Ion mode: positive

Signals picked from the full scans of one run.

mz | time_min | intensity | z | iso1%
672.424 | 14.18 | 1.6e2 | - | -
419.201 | 14.18 | 1.1e2 | - | -
772.488 | 14.18 | 1.1e2 | - | -
1003.605 | 14.18 | 9.9e1 | - | -
307.221 | 14.18 | 9.0e1 | - | -
910.987 | 14.18 | 8.8e1 | 1 | 68
365.241 | 14.18 | 6.4e1 | - | -
858.508 | 14.18 | 5.8e1 | - | -
343.219 | 14.18 | 5.1e1 | - | -
1005.518 | 14.18 | 4.2e1 | 2 | 67
817.947 | 14.18 | 3.9e1 | - | -
631.401 | 14.19 | 1.5e2 | - | -
515.366 | 14.19 | 1.2e2 | - | -
879.544 | 14.19 | 9.8e1 | - | -
1023.529 | 14.19 | 6.6e1 | - | -
738.508 | 14.19 | 5.5e1 | - | -
614.404 | 14.19 | 5.4e1 | - | -
763.490 | 14.19 | 5.3e1 | - | -
233.154 | 14.19 | 5.1e1 | - | -
935.344 | 14.19 | 4.7e1 | - | -
661.418 | 14.19 | 4.7e1 | - | -
316.199 | 14.19 | 4.3e1 | - | -
545.388 | 14.19 | 3.9e1 | - | -
1008.557 | 14.20 | 1.3e2 | - | -
825.547 | 14.20 | 1.3e2 | - | -
299.196 | 14.20 | 7.3e1 | - | -
882.433 | 14.20 | 7.1e1 | - | -
745.463 | 14.20 | 6.8e1 | - | -
902.479 | 14.20 | 6.6e1 | - | -
315.193 | 14.20 | 4.9e1 | - | -
781.555 | 14.20 | 4.8e1 | - | -
935.362 | 14.20 | 4.8e1 | - | -
531.375 | 14.20 | 4.7e1 | - | -
1071.496 | 14.20 | 3.9e1 | - | -
337.150 | 14.20 | 3.8e1 | - | -
514.242 | 14.21 | 9.6e1 | 2 | 58
789.493 | 14.21 | 8.1e1 | - | -
367.140 | 14.21 | 7.6e1 | - | -
830.479 | 14.21 | 7.4e1 | - | -
805.501 | 14.21 | 7.2e1 | - | -
